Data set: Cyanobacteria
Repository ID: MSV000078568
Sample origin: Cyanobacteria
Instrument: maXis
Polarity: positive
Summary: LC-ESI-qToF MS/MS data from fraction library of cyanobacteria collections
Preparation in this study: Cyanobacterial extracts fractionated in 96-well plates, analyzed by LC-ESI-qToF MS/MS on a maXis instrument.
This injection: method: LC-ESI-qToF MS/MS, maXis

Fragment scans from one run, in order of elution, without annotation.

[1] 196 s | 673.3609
m/z        INTENSITY
165.087    10
241.079    12
303.157    49
319.155    11
331.184    35
332.191    26
347.149    20
348.152    10
349.199    100
350.201    13
365.158    24
384.178    15
659.278    10
670.423    10

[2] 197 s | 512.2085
m/z        INTENSITY
111.084    12
171.117    19
232.148    13
277.107    13
280.089    12
294.204    13
379.272    17
398.230    13
401.245    13
436.175    12
450.260    21
510.197    100
510.284    39
512.208    81

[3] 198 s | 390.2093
m/z        INTENSITY
175.069    4
176.057    4
247.129    5
273.111    5
287.160    5
300.138    4
324.181    5
342.195    7
347.158    4
358.190    4
374.215    100
375.218    15
388.219    6
390.207    14

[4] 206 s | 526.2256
m/z        INTENSITY
100.078    13
136.113    9
145.105    9
209.092    12
263.199    9
333.166    15
376.236    10
383.211    9
408.219    12
409.217    13
417.169    8
524.195    11
524.295    100
526.224    38

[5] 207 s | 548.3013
m/z        INTENSITY
102.069    4
137.025    4
227.106    5
285.187    4
303.193    12
445.080    4
448.213    7
464.210    6
466.224    100
467.231    19
468.219    8
545.297    5
546.284    14
548.302    42

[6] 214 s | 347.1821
m/z        INTENSITY
165.087    5
187.074    6
202.125    6
207.097    8
233.113    6
262.152    5
273.145    7
273.183    6
301.140    58
302.142    7
330.180    5
331.183    5
345.189    5
347.183    100

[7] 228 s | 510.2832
m/z        INTENSITY
320.217    5
342.209    6
361.223    32
362.227    7
378.222    8
390.224    11
402.224    96
403.229    16
419.225    7
420.223    7
492.270    13
508.177    6
508.271    12
510.282    100

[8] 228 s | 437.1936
m/z        INTENSITY
144.081    14
145.087    7
180.057    16
182.053    8
193.125    7
226.159    7
231.103    7
373.195    7
374.164    7
388.190    13
406.205    22
407.205    16
435.274    32
437.193    100

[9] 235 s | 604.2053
m/z        INTENSITY
110.144    7
183.122    8
273.119    7
290.134    9
304.150    9
305.153    8
390.235    7
402.227    17
476.302    8
491.179    7
494.275    8
510.690    9
602.206    100
604.209    68

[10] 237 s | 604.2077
m/z        INTENSITY
187.118    10
275.125    10
296.066    11
335.223    18
388.099    10
391.249    11
414.173    9
464.707    11
494.287    10
533.293    10
600.356    12
602.113    13
602.209    100
604.205    66

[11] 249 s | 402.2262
m/z        INTENSITY
105.070    2
169.042    2
217.082    2
229.161    2
310.074    2
320.217    2
323.137    2
342.207    6
343.206    3
344.226    3
362.197    2
381.258    2
399.303    2
402.224    100

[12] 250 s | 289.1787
m/z        INTENSITY
121.100    3
135.121    2
150.951    2
158.115    4
162.821    2
173.135    2
209.114    3
220.934    2
253.095    3
254.100    2
273.187    5
273.217    3
287.144    3
289.178    100

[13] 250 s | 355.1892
m/z        INTENSITY
160.133    7
163.988    6
197.139    6
200.119    7
209.122    7
215.151    7
277.172    7
279.143    6
310.179    6
325.171    7
329.101    7
332.050    7
337.241    6
355.187    100

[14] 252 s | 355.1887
m/z        INTENSITY
113.025    4
153.049    6
212.158    4
215.026    4
259.222    4
261.221    7
265.016    4
275.162    5
288.922    7
292.158    5
315.703    6
322.139    5
353.226    6
355.187    100

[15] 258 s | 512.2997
m/z        INTENSITY
149.096    9
221.113    16
361.217    11
382.104    11
390.220    19
399.670    11
402.225    53
403.227    21
409.685    10
417.711    10
509.304    14
510.179    13
510.280    40
512.299    100

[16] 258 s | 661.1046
m/z        INTENSITY
222.017    28
236.036    12
281.188    13
385.202    18
404.274    12
410.078    18
424.097    50
425.093    26
426.094    22
623.137    14
624.132    15
626.119    14
659.102    74
661.097    100

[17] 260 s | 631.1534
m/z        INTENSITY
164.014    13
182.026    100
200.035    20
218.001    9
253.101    11
333.200    10
333.234    15
335.181    11
372.101    14
441.082    11
573.138    10
627.434    13
629.132    26
631.154    50

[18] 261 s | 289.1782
m/z        INTENSITY
105.068    7
135.079    7
149.135    7
151.948    7
177.089    8
225.086    7
229.198    7
231.072    8
231.118    7
237.113    8
250.132    7
273.225    7
283.124    9
289.177    100

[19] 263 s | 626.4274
m/z        INTENSITY
164.012    10
182.026    15
200.036    12
289.142    7
307.114    6
314.206    6
348.227    8
379.280    10
454.477    7
486.882    7
522.303    6
539.007    7
571.133    7
626.425    100

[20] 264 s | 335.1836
m/z        INTENSITY
171.097    7
193.084    5
193.127    5
211.069    5
227.126    5
253.105    100
254.111    12
273.177    5
317.140    5
319.224    6
333.170    8
333.201    19
333.244    6
335.183    29

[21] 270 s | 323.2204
m/z        INTENSITY
151.071    5
221.125    10
261.108    5
272.067    5
281.966    5
285.122    22
287.116    7
300.041    6
305.178    8
305.226    6
321.099    17
321.140    7
321.196    10
323.218    100

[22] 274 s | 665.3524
m/z        INTENSITY
182.028    44
316.120    8
341.167    8
371.172    10
381.225    8
391.119    9
403.075    8
406.066    11
407.084    10
410.206    9
427.096    9
509.112    9
579.278    17
665.349    100

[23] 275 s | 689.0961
m/z        INTENSITY
160.020    10
264.031    61
408.098    14
410.077    49
411.084    14
412.077    24
452.087    20
608.138    11
651.120    41
652.127    27
653.118    19
687.097    60
687.280    10
689.097    100

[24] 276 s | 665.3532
m/z        INTENSITY
164.014    19
165.017    7
182.027    100
183.036    11
184.024    7
200.038    14
496.267    6
568.296    7
578.217    8
579.276    13
580.285    6
605.094    13
607.100    11
665.352    77

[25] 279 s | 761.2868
m/z        INTENSITY
134.027    7
226.951    6
404.026    7
474.160    9
572.223    7
593.260    11
599.240    6
602.581    6
621.337    6
622.333    6
649.321    34
650.326    19
681.295    14
761.287    100

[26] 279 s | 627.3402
m/z        INTENSITY
140.963    15
142.085    22
143.090    20
170.079    17
182.028    17
189.097    15
243.110    13
281.148    13
348.238    13
353.172    25
354.175    13
355.169    20
400.211    13
627.339    100

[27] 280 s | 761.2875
m/z        INTENSITY
298.151    8
485.242    10
498.158    10
539.260    13
558.327    8
563.264    11
582.292    11
621.327    13
649.323    47
650.322    12
664.200    11
681.296    17
698.296    9
761.284    100

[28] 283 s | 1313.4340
m/z        INTENSITY
628.438    8
629.457    3
649.314    5
651.118    45
652.121    7
653.124    16
665.353    3
687.097    100
688.099    36
689.094    56
690.096    16
691.087    24
692.094    4
707.428    5

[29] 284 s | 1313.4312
m/z        INTENSITY
628.443    6
649.324    7
651.119    38
652.122    10
653.116    18
654.121    5
655.117    4
687.096    100
688.098    36
689.095    76
689.242    4
690.097    23
691.088    33
1313.448   4

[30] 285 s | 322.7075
m/z        INTENSITY
142.083    2
196.134    3
210.105    2
218.120    4
223.132    2
237.110    7
237.140    3
259.142    2
265.160    2
282.147    3
301.680    2
319.175    2
321.101    3
322.707    100

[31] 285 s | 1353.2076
m/z        INTENSITY
410.080    2
651.119    26
652.124    8
653.119    12
654.123    4
655.112    3
667.109    2
687.098    100
688.100    37
689.096    71
690.097    19
691.092    18
692.103    7
693.096    3

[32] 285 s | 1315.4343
m/z        INTENSITY
628.439    17
629.443    15
644.415    7
650.343    9
651.119    75
652.120    15
687.098    100
688.100    49
689.095    90
690.106    31
691.094    21
694.106    7
707.397    8
713.457    10

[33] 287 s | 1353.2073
m/z        INTENSITY
628.439    6
629.440    3
651.119    24
652.124    12
653.117    12
654.124    5
687.095    100
688.101    32
689.096    83
690.093    24
691.092    21
692.083    7
693.095    2
749.068    3

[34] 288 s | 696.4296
m/z        INTENSITY
127.036    5
322.708    9
407.385    5
412.073    7
558.351    5
628.442    100
629.442    40
630.447    13
644.409    7
648.398    7
651.405    5
655.115    6
694.333    6
694.452    5

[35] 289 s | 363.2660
m/z        INTENSITY
222.189    7
223.191    2
250.181    100
251.183    11
252.190    3
262.193    2
281.095    2
322.706    38
323.209    12
323.709    3
324.700    3
325.712    2
361.226    2
363.264    87

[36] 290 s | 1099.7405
m/z        INTENSITY
494.287    32
495.287    10
496.291    4
628.441    100
628.661    1
629.444    42
630.446    10
631.446    2
645.422    2
651.122    2
653.132    2
687.094    2
688.102    3
689.091    2

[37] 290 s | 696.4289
m/z        INTENSITY
103.056    5
196.139    6
277.112    5
314.149    5
322.707    6
399.694    6
416.091    5
483.306    5
550.246    5
609.194    6
628.440    100
629.445    43
630.450    14
650.419    7

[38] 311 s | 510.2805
m/z        INTENSITY
193.066    11
208.149    9
235.128    8
243.138    8
307.187    9
322.700    8
339.112    9
362.937    8
422.272    9
479.892    8
488.148    8
508.253    19
508.295    15
510.283    100

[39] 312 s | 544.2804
m/z        INTENSITY
197.192    2
225.161    2
330.175    2
449.230    2
458.159    2
490.001    2
498.468    2
498.497    2
500.490    2
502.212    2
502.774    2
519.007    2
542.256    2
544.281    100

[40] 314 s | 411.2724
m/z        INTENSITY
141.077    9
156.036    15
169.047    28
209.979    10
237.220    9
268.167    20
283.154    11
309.168    25
310.168    15
350.687    9
371.162    11
384.072    10
393.261    10
411.274    100

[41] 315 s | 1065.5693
m/z        INTENSITY
135.059    8
154.169    8
363.259    8
383.074    8
440.039    8
544.279    100
545.284    11
546.277    58
547.279    10
628.444    8
634.246    7
645.920    8
790.828    7
868.263    7

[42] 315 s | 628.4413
m/z        INTENSITY
188.086    3
237.040    3
238.073    2
238.980    2
301.211    3
306.177    2
322.719    3
396.062    4
400.244    2
553.262    3
593.073    4
594.117    2
594.510    3
628.441    100

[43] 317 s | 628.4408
m/z        INTENSITY
165.053    4
192.097    5
197.102    4
242.286    4
263.148    4
290.173    4
343.233    5
354.169    4
379.268    5
388.056    4
458.134    4
516.345    4
542.252    4
628.441    100

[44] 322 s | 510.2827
m/z        INTENSITY
135.080    10
153.972    10
184.039    16
195.110    10
222.078    17
275.121    11
294.207    11
295.157    13
315.107    12
329.710    11
387.704    10
448.276    12
508.305    88
510.281    100

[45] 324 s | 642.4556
m/z        INTENSITY
196.135    2
223.144    2
281.139    2
301.174    6
317.252    2
347.112    2
393.285    4
394.300    2
508.872    2
518.764    2
588.940    2
610.730    2
640.431    2
642.458    100

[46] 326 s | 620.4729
m/z        INTENSITY
221.142    5
222.187    6
250.181    100
251.186    8
363.263    45
364.266    24
365.277    10
377.277    9
476.346    16
477.357    9
490.364    21
534.791    5
603.453    15
604.445    10

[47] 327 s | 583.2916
m/z        INTENSITY
177.132    6
263.232    6
277.047    5
339.273    6
339.326    6
358.154    6
362.195    7
397.050    8
406.291    6
451.201    7
535.867    7
562.769    6
581.366    67
583.289    100

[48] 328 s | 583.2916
m/z        INTENSITY
142.072    6
149.131    7
227.211    6
263.090    6
339.131    6
371.146    6
418.172    10
453.881    7
491.206    8
495.236    6
497.261    7
507.198    6
581.363    25
583.290    100

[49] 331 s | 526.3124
m/z        INTENSITY
154.085    7
173.014    6
177.090    10
210.074    7
211.097    6
233.110    7
361.230    6
367.166    7
382.265    6
416.243    9
474.255    7
507.302    7
524.305    9
526.310    100

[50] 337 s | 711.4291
m/z        INTENSITY
211.085    4
378.238    5
411.227    9
412.235    5
413.155    4
471.249    6
495.272    4
520.317    7
651.411    24
652.416    13
707.308    6
708.314    7
709.318    5
711.430    100

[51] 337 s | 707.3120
m/z        INTENSITY
170.079    19
276.173    14
284.151    45
406.282    15
452.271    16
480.285    16
520.305    17
532.409    15
538.322    27
543.811    15
651.410    100
659.331    19
668.141    15
707.317    63

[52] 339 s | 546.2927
m/z        INTENSITY
169.092    8
192.109    8
212.899    10
291.150    7
300.046    9
400.273    8
452.170    8
460.165    9
472.450    9
476.251    8
481.276    9
544.285    21
544.377    8
546.296    100

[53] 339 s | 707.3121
m/z        INTENSITY
151.116    14
170.081    14
284.148    19
357.150    22
405.142    19
411.226    26
433.130    14
433.163    16
517.303    13
520.317    36
538.323    24
651.408    100
652.407    19
707.315    76

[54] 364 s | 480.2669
m/z        INTENSITY
220.781    5
252.199    6
253.193    5
257.140    5
318.114    5
365.284    7
388.226    5
399.075    6
442.288    7
446.185    5
458.012    6
478.204    9
478.270    100
480.269    46

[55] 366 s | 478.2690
m/z        INTENSITY
133.089    1
137.102    1
155.115    1
252.196    2
289.069    1
323.710    1
333.177    1
365.278    1
415.224    1
441.285    1
442.291    1
471.278    1
473.467    1
478.270    100

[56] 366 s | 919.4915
m/z        INTENSITY
134.023    21
157.101    15
226.945    16
344.185    16
379.108    15
446.202    17
453.957    15
556.215    17
574.860    15
677.990    22
781.668    15
789.990    27
806.888    16
919.498    100

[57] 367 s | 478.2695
m/z        INTENSITY
99.034     1
162.979    1
219.140    1
252.194    1
253.122    1
301.177    1
336.169    1
422.747    1
434.949    1
442.283    1
460.195    1
475.322    1
476.345    1
478.269    100

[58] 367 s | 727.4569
m/z        INTENSITY
117.071    10
256.977    9
334.202    10
371.161    8
403.296    9
410.872    9
412.144    9
429.035    9
455.260    9
457.211    9
473.160    10
564.865    10
681.946    11
727.459    100

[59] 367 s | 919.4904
m/z        INTENSITY
327.160    21
453.940    24
473.948    20
482.822    23
492.150    20
507.889    19
557.159    19
561.347    24
566.972    22
677.966    19
760.861    20
771.420    20
789.984    31
919.484    100

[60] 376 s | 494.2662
m/z        INTENSITY
152.064    5
207.140    5
213.082    5
280.096    5
383.173    5
397.789    5
442.195    8
452.314    5
463.180    5
475.291    6
475.778    5
476.434    7
491.784    7
494.267    100

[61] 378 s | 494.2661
m/z        INTENSITY
159.123    5
263.239    4
288.923    6
324.674    4
337.166    4
399.751    5
419.179    7
429.270    4
430.768    4
440.207    4
481.246    5
492.271    5
492.326    5
494.269    100

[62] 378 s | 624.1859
m/z        INTENSITY
147.080    8
151.116    8
177.132    7
205.077    8
223.138    7
424.884    8
429.027    7
475.774    7
479.295    7
488.216    9
493.792    7
506.310    11
622.189    67
624.189    100

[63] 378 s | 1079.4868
m/z        INTENSITY
478.291    33
479.291    10
556.333    3
620.937    3
622.189    84
623.195    20
624.188    100
625.192    31
626.188    30
627.186    9
627.291    3
739.312    3
745.308    3
847.331    3

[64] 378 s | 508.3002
m/z        INTENSITY
63.995     20
121.090    20
142.055    18
164.107    24
167.067    18
192.103    18
223.141    20
260.923    19
287.147    19
421.215    45
454.301    20
470.268    19
491.272    19
506.260    100

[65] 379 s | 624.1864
m/z        INTENSITY
149.104    2
343.189    2
366.240    2
478.289    2
479.285    2
488.084    2
506.283    3
507.287    3
579.235    2
581.867    2
621.346    2
622.031    3
622.191    76
624.188    100

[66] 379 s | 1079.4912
m/z        INTENSITY
294.057    3
478.291    39
478.384    4
479.296    7
480.293    6
503.070    3
622.189    85
623.193    26
624.187    100
624.373    3
625.192    28
626.190    31
627.186    7
1019.325   3

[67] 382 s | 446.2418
m/z        INTENSITY
121.066    5
158.123    5
175.152    4
197.055    4
269.151    6
271.170    4
317.897    4
329.219    4
364.669    4
382.962    4
383.165    4
403.996    5
416.162    4
446.244    100

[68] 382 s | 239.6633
m/z        INTENSITY
109.100    45
151.086    41
154.108    44
162.980    76
181.085    48
186.007    43
197.024    65
201.022    46
203.766    54
204.119    46
211.132    44
211.201    43
218.133    100
225.145    84

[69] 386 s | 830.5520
m/z        INTENSITY
134.034    10
144.990    8
226.949    9
249.117    10
288.921    10
309.190    9
358.078    8
375.249    100
376.250    18
377.262    8
384.287    8
390.947    8
478.297    24
479.301    9

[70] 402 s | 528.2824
m/z        INTENSITY
113.020    3
121.068    4
162.132    4
199.201    3
246.146    3
253.107    3
261.260    3
288.915    3
437.764    4
450.104    3
467.739    3
493.799    4
497.849    4
528.286    100

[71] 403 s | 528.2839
m/z        INTENSITY
123.080    1
228.127    1
259.764    1
276.140    1
290.109    1
378.710    1
485.306    1
493.308    1
502.861    1
508.291    1
525.345    1
525.873    1
526.151    1
528.285    100

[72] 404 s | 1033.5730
m/z        INTENSITY
187.994    2
303.052    2
330.151    2
386.217    2
430.194    2
497.179    2
528.284    100
529.287    37
530.284    38
531.284    8
532.281    4
533.302    2
953.682    2
972.790    2

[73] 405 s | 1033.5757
m/z        INTENSITY
112.082    2
224.171    2
226.961    2
261.071    2
354.904    2
477.116    2
527.997    2
528.284    100
529.287    29
530.284    21
530.409    2
531.287    10
559.045    2
737.809    2

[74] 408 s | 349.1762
m/z        INTENSITY
139.118    5
199.097    4
215.147    5
218.172    5
218.887    5
247.127    5
255.105    6
273.097    4
305.284    5
311.181    5
311.283    4
328.945    4
331.251    6
349.179    100

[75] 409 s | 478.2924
m/z        INTENSITY
128.955    9
157.883    12
187.108    10
214.918    12
217.036    12
219.093    10
242.144    9
360.123    11
362.877    9
383.122    10
396.281    9
475.292    13
476.232    24
478.292    100

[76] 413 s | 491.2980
m/z        INTENSITY
121.062    7
226.952    9
231.094    7
284.322    8
288.920    26
311.139    7
353.881    7
365.139    8
373.865    8
424.189    9
488.358    10
489.247    8
489.353    7
491.297    100

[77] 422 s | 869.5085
m/z        INTENSITY
226.987    4
257.929    3
270.937    3
492.076    3
703.359    3
723.314    4
737.350    3
794.080    3
798.708    3
824.742    4
830.799    4
859.452    3
865.434    4
869.517    100

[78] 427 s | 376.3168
m/z        INTENSITY
183.136    4
200.067    4
220.932    5
248.136    4
265.122    4
295.209    4
297.882    4
308.893    4
311.087    4
332.165    4
332.825    4
335.146    4
374.207    4
376.320    100

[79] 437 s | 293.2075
m/z        INTENSITY
83.065     3
123.045    3
140.931    4
160.132    10
193.114    3
201.096    3
215.819    3
249.910    3
253.102    3
274.220    4
277.230    3
291.192    7
291.238    3
293.208    100

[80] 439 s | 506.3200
m/z        INTENSITY
134.092    6
134.999    6
176.114    5
199.134    5
236.156    5
243.143    5
245.158    5
257.281    7
277.183    5
440.163    5
441.223    6
455.172    6
465.122    6
506.324    100

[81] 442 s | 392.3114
m/z        INTENSITY
150.087    12
189.961    7
218.208    7
220.169    10
221.174    34
222.175    14
238.177    7
250.180    18
262.177    23
276.188    8
290.209    8
374.300    26
389.248    15
392.312    100

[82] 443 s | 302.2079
m/z        INTENSITY
121.101    6
135.080    6
186.124    7
190.080    6
201.048    6
232.076    7
237.746    7
249.115    5
263.081    7
276.945    6
292.174    8
300.276    7
300.326    7
302.209    100

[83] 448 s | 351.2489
m/z        INTENSITY
95.086     9
135.117    15
156.179    10
183.032    8
224.204    9
254.293    8
313.297    9
330.977    10
331.321    9
332.220    9
335.294    40
349.147    9
349.186    15
351.251    100

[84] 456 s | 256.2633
m/z        INTENSITY
96.088     5
102.094    6
111.080    5
140.922    5
173.140    5
182.104    5
189.167    6
198.946    5
207.181    5
214.013    7
214.917    5
226.166    5
239.169    6
256.265    100

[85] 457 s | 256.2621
m/z        INTENSITY
95.090     2
102.095    2
135.115    2
137.096    2
138.078    2
151.128    2
158.068    2
160.971    2
188.987    2
195.083    2
196.141    2
223.978    2
234.941    2
256.263    100

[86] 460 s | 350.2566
m/z        INTENSITY
94.021     26
112.024    18
161.848    22
163.142    16
167.026    16
213.018    15
223.051    16
224.048    17
231.136    22
239.236    15
319.062    16
325.391    23
348.358    15
350.256    100

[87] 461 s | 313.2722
m/z        INTENSITY
128.948    9
221.998    10
239.241    9
245.107    11
256.053    9
257.246    9
269.161    9
275.225    10
279.227    14
295.200    17
311.197    12
311.244    10
311.294    9
313.271    100

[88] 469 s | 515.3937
m/z        INTENSITY
168.147    5
231.143    18
295.198    6
313.205    17
331.210    7
348.723    5
350.258    100
350.761    59
351.234    5
351.265    18
354.286    5
387.240    8
415.234    7
515.395    21

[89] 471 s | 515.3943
m/z        INTENSITY
112.026    11
131.003    7
223.048    21
231.140    19
232.147    11
295.195    13
313.207    14
331.211    8
350.257    100
350.760    39
351.262    16
353.257    6
370.763    7
515.395    44

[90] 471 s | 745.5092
m/z        INTENSITY
295.162    11
295.195    45
296.196    30
313.203    79
331.218    25
332.220    12
353.268    17
411.228    13
415.236    100
416.239    21
457.263    12
699.505    71
700.518    28
745.504    43

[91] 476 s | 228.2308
m/z        INTENSITY
98.977     6
131.003    17
143.909    7
145.104    7
145.930    7
149.015    9
185.115    9
185.219    6
188.117    6
194.128    6
203.139    6
212.138    7
225.909    6
228.233    100
